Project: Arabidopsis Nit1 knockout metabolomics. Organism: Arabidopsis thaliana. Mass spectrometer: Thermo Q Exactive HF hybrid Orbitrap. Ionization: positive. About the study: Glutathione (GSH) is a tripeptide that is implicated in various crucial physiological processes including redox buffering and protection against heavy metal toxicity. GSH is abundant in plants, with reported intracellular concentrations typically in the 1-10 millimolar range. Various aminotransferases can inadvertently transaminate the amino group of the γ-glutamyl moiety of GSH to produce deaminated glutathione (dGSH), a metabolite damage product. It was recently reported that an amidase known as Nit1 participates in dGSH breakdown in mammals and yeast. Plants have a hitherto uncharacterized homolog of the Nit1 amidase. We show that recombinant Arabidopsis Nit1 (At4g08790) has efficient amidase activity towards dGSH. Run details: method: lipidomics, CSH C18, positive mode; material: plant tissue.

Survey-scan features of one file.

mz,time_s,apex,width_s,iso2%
532.4404,550,5.3e5,2,-
1038.8863,550,4.8e5,4,-
410.3868,550,4.4e5,6,-
214.0743,553,4.5e5,2,-
125.5877,553,3.1e6,2,-
214.1021,553,1.3e6,6,-
703.6221,554,8.4e5,3,-
674.6821,554,5.5e5,2,-
413.2665,554,2.5e6,4,-
191.0706,554,8.9e5,6,-
698.6663,554,7.1e5,3,-
1171.3446,554,5.6e5,2,-
317.1153,554,5.5e5,3,-
1130.4631,554,4.9e6,4,-
1181.3264,554,4.1e6,4,38
1129.4352,554,3.6e6,4,59
1113.2919,554,3.4e6,4,89
1155.3275,554,3.3e6,3,-
1179.3276,554,3.2e6,4,-
282.8334,554,2.7e6,4,-
782.7187,554,1.7e6,3,-
126.0319,554,1.6e6,4,-
654.6190,554,1.4e6,4,-
226.9516,554,8.7e5,8,-
225.0431,554,5.0e5,4,-
1129.1709,555,4.7e6,4,68
282.5835,555,4.4e6,4,-
1156.3302,555,4.4e6,4,79
282.3340,555,4.1e6,4,-
282.0840,555,3.9e6,4,-
131.1625,555,2.7e6,6,-
1130.1265,555,1.5e6,3,-
1129.1289,555,1.4e6,2,-
1186.3802,555,9.9e5,4,-
285.0098,555,8.2e5,4,-
1129.5472,555,8.2e5,3,-
1084.3396,555,6.5e5,3,-
1185.3808,556,6.0e5,3,-
1198.3950,557,1.1e6,3,-
787.5804,557,2.3e6,4,-
829.5658,557,1.2e6,3,-
191.6590,557,3.1e6,3,-
191.6647,557,2.0e6,3,-
191.9099,557,1.9e6,3,-
191.9154,557,1.1e6,4,-
151.0755,558,1.0e6,4,-
964.8384,558,6.6e5,4,-
489.3733,558,4.6e5,2,-
214.1005,559,1.2e6,5,-
214.1056,559,5.9e5,6,-
304.2088,559,5.1e5,2,-
869.7432,560,3.7e6,4,9
214.0739,560,5.2e5,4,-
131.1630,560,2.3e6,2,-
163.1330,560,1.8e6,19,-
873.6952,560,1.4e6,5,27
543.4933,560,6.1e5,3,-
880.7191,561,2.7e6,3,23
885.6749,561,6.9e5,4,-
863.6916,561,5.2e5,3,-
141.0006,562,4.5e6,35,-
209.0811,564,1.4e6,7,-
191.0706,564,1.1e6,4,-
999.8159,564,6.1e5,3,32
994.8605,564,5.4e5,3,35
167.0341,564,5.1e5,4,-
413.2668,564,3.6e6,12,-
706.6512,564,1.5e6,7,14
324.2173,564,1.3e6,16,-
317.1153,564,6.0e5,11,-
323.1970,564,4.6e5,16,-
163.1331,564,1.5e6,2,-
644.5987,566,4.8e5,5,-
856.7403,568,4.8e5,4,-
150.0269,568,3.0e6,5,-
131.1626,568,2.4e6,18,-
1189.3222,568,1.6e6,3,55
1188.3210,568,1.1e6,3,-
160.0760,569,7.0e5,4,-
727.6739,572,3.6e6,3,14
704.7080,572,1.4e6,3,15
994.8598,572,6.0e5,4,25
896.7882,572,5.6e5,3,29
679.6189,572,4.8e5,6,-
999.8156,572,4.8e5,5,-
387.3993,572,4.7e5,3,-
743.6482,572,4.7e5,4,-
687.6814,572,3.4e6,3,17
279.1527,573,9.0e5,5,-
981.8069,574,5.1e5,4,-
1016.8448,574,3.5e6,4,28
1021.7998,574,1.7e6,4,30
749.6243,574,4.6e5,4,-
772.6976,576,6.6e5,4,12
133.7046,577,5.2e5,4,-
300.8281,577,4.7e5,4,-
133.5902,578,1.8e6,4,-
133.7013,578,1.6e6,4,-
133.8123,578,1.3e6,4,-
133.5934,578,6.1e5,4,-
300.5780,578,5.1e5,4,-
875.7110,581,4.6e6,3,19
901.7265,581,4.0e6,4,19
996.8661,581,4.7e5,4,-
994.8599,583,1.5e6,4,-
999.8153,583,1.0e6,6,42
726.6982,583,9.2e5,5,-
679.6185,583,6.3e5,4,-
141.0006,584,4.3e6,9,-
214.0803,584,1.6e6,6,-
214.1021,584,1.6e6,33,-
323.1970,584,4.4e5,15,-
731.6536,586,1.1e6,5,15
209.0811,586,1.5e6,3,-
350.2547,586,7.8e5,103,-
167.0341,586,6.3e5,9,-
922.7872,586,6.1e5,3,-
1036.8703,586,5.4e5,3,-
727.7015,586,5.3e5,5,-
682.6511,589,2.0e6,6,-
966.8280,590,6.6e5,4,25
171.1493,590,5.6e5,143,-
857.7526,591,1.9e6,4,31
817.7597,591,1.2e6,4,22
834.7864,591,4.9e5,4,-
214.0708,591,4.4e5,10,-
683.6546,592,1.1e6,7,-
687.6067,592,7.6e5,3,23
817.6854,593,6.6e5,4,23
812.7292,593,2.1e6,4,19
545.5090,593,1.0e6,4,-
163.1331,593,1.8e6,58,-
159.0113,595,1.1e6,52,-
297.2582,595,7.4e5,3,-
664.6040,595,7.4e5,3,-
369.3521,595,6.4e5,3,-
203.1796,595,6.8e5,3,-
191.1795,596,4.7e5,3,-
725.5644,596,5.0e5,4,-
477.4463,599,7.4e5,3,-
774.7130,600,8.8e5,3,18
672.6297,600,5.1e5,3,-
779.6684,600,4.4e5,3,-
545.5089,601,2.7e6,4,10
817.6846,601,8.5e5,4,29
877.7265,603,4.1e6,3,16
846.7556,603,1.4e6,4,21
851.7111,603,7.2e5,4,-
840.6720,603,6.3e5,3,-
214.0741,604,6.7e5,8,-
898.7870,605,4.3e6,4,21
709.5907,605,3.7e6,3,15
903.7424,605,1.5e6,5,16
670.6508,605,1.0e6,4,-
839.6690,605,9.9e5,4,-
687.6088,605,5.8e5,3,-
683.5750,607,4.2e6,4,13
203.1796,607,4.6e5,5,-
1014.8289,607,3.2e6,5,34
1019.7840,607,1.2e6,9,29
747.6085,608,7.7e5,5,-
1022.8919,608,1.2e6,5,37
924.8028,608,4.9e5,5,46
150.0269,609,3.3e6,7,-
1027.8465,609,7.6e5,5,46
214.1019,610,1.6e6,19,-
214.0742,610,6.9e5,12,-
323.1970,610,5.0e5,14,-
681.6342,611,1.0e6,4,14
686.6460,612,2.2e6,4,13
279.1528,612,9.7e5,3,-
754.7295,613,4.5e6,4,15
759.6848,613,4.0e6,4,14
790.7812,613,3.1e6,3,21
719.6918,613,7.6e5,4,-
425.8020,613,5.9e5,5,-
397.3683,613,5.8e5,4,-
130.1614,613,4.6e5,17,-
999.8151,615,1.7e6,4,22
749.6239,615,6.7e5,5,-
994.8599,616,2.7e6,5,32
814.7446,616,6.2e5,4,-
675.6091,618,5.4e5,5,17
699.5971,618,3.8e6,5,-
1071.9839,618,4.5e5,3,-
243.2110,618,4.4e5,4,-
845.7160,619,1.6e6,5,-
545.5088,619,4.6e6,4,9
1000.8505,619,3.2e6,3,30
173.1555,619,9.4e5,4,-
710.6818,619,6.2e5,5,-
173.1603,619,5.8e5,5,-
1005.8052,619,5.8e5,4,21
285.2580,619,5.6e5,6,-
257.2266,619,5.4e5,5,-
173.4064,619,5.1e5,4,-
327.3048,619,4.8e5,4,-
297.2581,620,5.8e5,4,-
713.5639,620,1.2e6,6,-
299.2736,620,6.2e5,5,-
944.8289,620,5.6e5,3,-
161.1326,620,5.0e5,5,-
191.1795,621,6.4e5,4,-
666.6186,621,5.1e5,3,-
203.1796,621,8.5e5,5,-
369.3521,621,6.5e5,3,-
404.7783,621,5.2e5,5,-
808.5497,621,4.9e5,5,-
214.1021,622,1.4e6,30,-
279.1739,624,4.4e5,10,-
848.7715,625,2.4e6,3,15
477.4463,625,2.1e6,3,-
750.7132,625,1.5e6,3,18
853.7268,625,1.1e6,3,20
755.6688,625,1.1e6,3,17
324.2172,625,9.7e5,12,-
163.1331,626,1.8e6,8,-
874.7869,626,1.4e6,5,26
879.7426,626,7.3e5,5,21
130.1615,626,4.6e5,3,-
836.7293,626,8.5e5,3,-
144.1749,626,6.9e5,83,-
323.1970,626,4.9e5,9,-
905.7585,627,7.0e5,7,23
413.2667,628,3.7e6,7,4
901.8063,628,9.2e5,7,-
920.8584,628,6.3e5,2,-
317.1153,628,5.7e5,7,-
149.0200,629,7.2e5,5,-
214.1056,629,5.8e5,27,-
706.6510,629,3.2e6,3,13
711.6065,629,2.6e6,3,15
900.8027,629,1.4e6,7,-
129.1024,629,5.6e5,82,-
130.1616,630,4.6e5,8,-
680.6354,631,4.7e6,4,16
720.6667,631,4.1e6,4,16
725.6219,632,3.7e6,4,-
686.5940,632,1.3e6,5,-
694.6509,632,7.6e5,4,-
685.5907,633,2.1e6,5,-
726.6255,633,2.0e6,4,3
699.6061,633,7.6e5,3,-
214.0994,635,1.4e6,7,-
880.7918,636,1.3e6,4,22
698.6822,636,1.1e6,4,15
926.8183,636,7.9e5,4,20
414.2701,636,7.2e5,6,-
317.1151,636,6.0e5,8,-
790.7450,636,1.2e6,3,19
795.7003,636,5.8e5,4,-
352.2488,637,5.0e5,15,-
816.7606,638,1.5e6,4,19
821.7153,638,5.4e5,5,15
787.7163,639,3.0e6,4,14
209.0811,639,1.7e6,6,-
191.0706,639,1.4e6,6,-
409.3833,639,8.3e5,4,-
747.7226,639,6.4e5,3,-
167.0341,639,5.9e5,6,-
782.7608,639,4.0e6,4,19
1022.8914,639,3.3e6,3,33
847.7314,639,2.5e6,3,19
1027.8463,639,2.1e6,3,25
784.5498,639,1.1e6,3,15
749.6241,639,1.1e6,3,18
392.7784,639,9.4e5,4,-
410.7784,640,6.0e5,6,-
952.8334,642,5.8e5,4,-
395.3677,642,4.7e5,7,-
715.5802,642,1.0e6,4,-
299.2738,642,7.6e5,4,-
1075.0041,642,7.3e5,3,-
285.2580,642,7.0e5,4,-
1073.9999,642,6.7e5,4,-
173.6595,642,6.6e5,4,-
243.2111,642,6.6e5,3,-
327.3048,642,5.7e5,4,-
161.1327,642,5.3e5,3,-
175.1485,642,4.9e5,4,-
173.6643,642,4.5e5,3,-
135.1170,642,4.4e5,4,-
562.5358,643,8.6e5,5,-
702.6167,644,6.0e5,5,-
163.1331,644,1.8e6,22,-
795.7003,644,9.9e5,4,29
132.1385,644,6.3e5,124,-
880.7918,645,3.7e6,3,19
992.8445,645,3.4e6,4,-
747.6090,645,8.0e5,4,-
885.7472,645,6.0e5,3,34
131.1625,645,2.7e6,11,-
279.1529,645,1.2e6,6,-
144.1749,645,8.5e5,58,-
993.8478,646,2.8e6,4,-
997.8000,646,1.9e6,5,29
748.6119,646,5.3e5,5,-
902.8181,647,6.1e5,6,-
130.1614,648,4.5e5,4,-
876.8025,650,5.0e5,3,-
830.7764,650,5.9e5,3,29
424.7941,652,9.3e5,5,-
413.2668,653,3.3e6,51,4
302.1449,653,2.6e6,52,-
411.7862,654,7.0e5,5,-
323.1970,654,5.5e5,11,-
928.8343,654,5.1e5,4,11
150.0269,655,3.5e6,4,-
701.6221,655,5.0e5,4,-
983.8204,656,6.7e5,4,-
978.8650,657,2.7e6,4,40
984.8244,657,6.8e5,4,-
149.0198,657,7.1e5,4,-
896.8452,657,4.4e5,3,-
868.8281,657,9.6e5,3,-
939.9126,657,8.5e5,3,20
908.8235,658,2.9e6,3,26
913.7783,658,6.5e5,4,24
890.7631,658,6.5e5,4,-
1030.8959,658,4.7e5,3,39
830.7762,658,9.5e5,3,22
806.5345,658,5.5e5,6,-
613.5716,658,4.5e5,4,-
130.1614,659,6.1e5,22,-
954.8501,660,9.5e5,4,26
279.1414,660,5.5e5,100,-
959.8059,660,5.5e5,4,30
279.1454,660,5.0e5,10,-
279.1528,660,8.9e5,5,-
823.7316,661,3.9e6,4,24
547.5157,661,7.7e5,4,-
844.7923,661,6.5e5,4,32
327.3049,661,4.6e5,4,-
819.7797,662,4.8e6,4,7
463.4304,662,4.5e5,4,-
562.5354,663,6.5e5,5,-
810.7923,663,1.3e6,4,17
816.7509,663,5.3e5,5,-
726.7133,663,5.2e5,4,-
395.3677,663,4.6e5,5,-
214.1091,663,4.7e5,6,-
815.7474,664,9.7e5,5,-
425.8020,666,1.4e6,5,-
913.7784,666,4.5e5,3,-
908.8230,666,1.4e6,4,28
131.1626,668,2.8e6,12,-
214.0708,668,4.5e5,13,-
1025.8312,669,1.7e6,8,30
397.3835,669,1.6e6,3,-
823.7315,669,1.5e6,3,-
327.3051,669,5.5e5,5,-
1020.8760,669,4.4e6,7,31
562.5356,669,9.9e5,3,-
953.8108,669,6.9e5,4,32
948.8547,669,4.2e6,4,28
747.6088,669,1.4e6,7,23
150.0269,670,4.2e6,24,-
1000.8499,671,9.0e5,4,35
216.9230,671,8.6e5,55,-
405.2805,671,5.9e5,4,-
323.1971,672,5.7e5,10,-
808.5502,673,1.1e6,5,16
404.7785,673,1.0e6,5,-
858.8079,673,8.3e5,4,24
910.8391,676,2.0e6,4,29
724.6891,676,4.5e5,4,-
130.1614,677,5.8e5,3,-
722.6825,678,2.5e6,4,-
727.6380,678,2.1e6,4,13
1006.8968,678,2.0e6,3,29
915.7945,678,6.3e5,4,-
956.8657,678,5.8e5,4,-
1011.8525,678,5.4e5,4,-
846.8077,679,7.6e5,3,24
413.8018,679,6.2e5,5,-
369.3522,681,4.8e5,4,-
858.8082,682,1.6e6,3,19
903.7944,682,7.0e5,4,24
863.7624,682,5.0e5,3,13
898.8390,683,2.6e6,4,24
323.1971,683,5.8e5,10,-
214.1021,684,1.7e6,62,-
214.1091,684,4.7e5,6,-
915.7934,684,5.5e5,3,15
910.8390,685,1.6e6,3,27
784.5499,685,1.5e6,5,15
545.5092,685,1.5e6,5,-
392.7785,685,1.2e6,4,-
317.1153,685,6.5e5,20,-
236.0727,686,1.8e6,41,-
846.8077,687,1.5e6,4,19
851.7633,687,7.5e5,4,18
546.5125,687,6.3e5,5,-
492.4053,688,5.7e5,15,-
981.8416,689,3.2e6,4,30
681.6348,689,1.0e6,3,7
425.8022,689,6.6e5,5,-
214.0330,690,4.5e5,51,-
226.9516,693,9.1e5,78,-
130.1614,693,5.8e5,18,-
